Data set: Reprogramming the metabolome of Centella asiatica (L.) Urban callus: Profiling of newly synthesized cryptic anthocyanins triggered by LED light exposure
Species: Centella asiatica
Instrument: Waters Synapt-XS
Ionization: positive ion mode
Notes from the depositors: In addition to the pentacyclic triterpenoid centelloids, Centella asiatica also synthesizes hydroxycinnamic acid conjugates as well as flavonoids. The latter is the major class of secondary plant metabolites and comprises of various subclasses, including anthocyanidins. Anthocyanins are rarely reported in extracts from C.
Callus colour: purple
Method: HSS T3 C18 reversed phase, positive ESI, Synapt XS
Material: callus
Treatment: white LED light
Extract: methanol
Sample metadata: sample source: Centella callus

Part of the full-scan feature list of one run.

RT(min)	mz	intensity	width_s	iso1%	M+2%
3.62	215.156	5.1e3	7	12	-
3.74	231.068	1.5e3	11	-	-
3.74	361.138	5.2e3	9	15	-
3.74	339.155	1.4e3	11	-	-
3.74	249.079	8.5e2	8	-	-
3.74	377.114	8.4e2	12	22	-
3.75	303.131	3.0e3	10	14	4
3.75	229.137	1.9e3	7	-	-
3.75	357.186	1.0e3	11	-	-
3.76	356.183	6.6e3	12	-	-
3.76	321.142	1.9e3	11	-	-
3.79	354.167	8.0e2	20	-	-
3.79	176.090	8.0e2	4	-	-
3.79	176.087	8.0e2	5	-	-
3.85	261.110	1.6e3	7	-	-
3.93	261.113	1.1e3	3	-	-
4.33	409.164	1.1e3	6	-	-
4.34	408.161	6.2e3	7	-	-
4.36	195.129	1.0e3	6	-	-
4.46	356.183	7.0e3	11	16	4
4.46	339.155	9.4e2	10	-	-
4.47	303.131	7.7e3	10	13	-
4.47	361.138	6.9e3	11	-	-
4.47	321.142	4.2e3	10	15	-
4.47	377.114	1.0e3	12	16	-
4.47	231.068	1.7e3	10	-	-
4.49	362.142	9.0e2	10	-	-
4.52	229.136	1.3e3	8	-	-
4.65	298.119	2.0e3	5	18	-
4.78	261.165	1.1e3	7	-	-
5.02	375.155	9.8e2	10	-	-
5.06	353.171	1.2e3	11	-	-
5.12	394.165	1.8e3	11	17	-
5.30	326.169	8.5e2	8	-	-
5.58	502.236	8.7e2	7	-	-
5.63	229.136	9.2e2	13	-	-
5.73	217.115	2.3e3	6	-	-
5.78	195.128	1.4e3	7	14	-
5.88	295.152	1.2e3	5	-	-
6.00	261.143	4.0e3	6	-	-
6.22	331.125	1.6e3	8	-	-
6.24	326.169	3.0e3	8	16	-
6.54	261.144	1.5e4	6	14	-
6.54	302.173	8.1e2	6	-	-
6.58	195.080	1.9e3	5	-	-
6.70	231.130	3.0e3	5	-	-
6.72	355.129	1.2e3	7	23	-
6.82	280.103	4.1e3	8	-	-
6.82	331.155	1.1e3	5	19	-
7.07	197.143	6.6e3	4	10	-
7.10	227.156	1.1e3	4	-	-
7.12	229.172	4.4e3	4	12	-
7.14	391.116	1.0e3	6	-	-
7.24	197.143	8.2e3	4	10	-
7.29	243.152	1.3e3	3	16	-
7.29	464.212	1.3e3	7	20	-
7.29	469.167	9.1e2	6	-	-
7.34	302.137	8.1e2	5	-	-
7.35	369.106	8.5e2	7	21	-
7.35	364.151	1.3e3	7	-	-
7.37	211.159	7.7e2	3	-	-
7.38	229.172	4.7e3	4	14	-
7.47	345.170	2.8e3	4	-	-
7.55	243.152	1.5e3	4	-	-
7.56	339.191	2.3e3	4	17	-
7.63	229.118	2.1e3	3	14	-
7.68	227.156	9.3e2	3	-	-
7.75	231.130	1.7e3	4	17	-
7.84	404.186	9.1e2	3	21	-
7.84	225.093	1.2e3	3	-	-
7.86	391.237	1.4e3	3	21	-
7.90	272.133	8.2e2	4	-	-
7.92	389.171	8.1e3	5	-	-
7.92	231.067	1.2e3	5	15	-
7.92	249.080	8.2e2	5	-	-
7.92	349.175	2.7e3	5	19	-
7.92	509.216	3.0e3	4	25	5
7.92	368.191	1.7e3	5	-	-
7.93	390.175	1.2e3	5	-	-
7.94	367.188	1.3e4	5	-	-
7.94	384.216	1.8e3	5	-	-
7.94	405.146	7.8e2	5	23	-
8.06	163.088	8.6e2	3	-	-
8.06	284.117	1.2e3	3	-	-
8.14	507.207	8.2e2	3	27	-
8.15	502.252	1.4e3	3	-	-
8.25	389.173	2.7e3	2	-	-
8.26	229.118	3.3e3	3	15	-
8.27	367.187	4.3e3	5	-	-
8.27	181.111	1.2e3	4	-	-
8.28	389.171	2.7e3	6	19	7
8.39	445.200	7.9e2	4	32	-
8.40	365.162	1.3e3	3	20	-
8.41	310.116	2.0e4	4	14	-
8.41	177.068	2.8e3	4	11	-
8.45	410.141	1.2e3	3	32	7
8.47	464.212	1.0e3	3	-	-
8.59	516.253	8.3e2	3	26	-
8.63	445.169	2.6e3	2	19	-
8.63	197.096	1.1e3	3	-	-
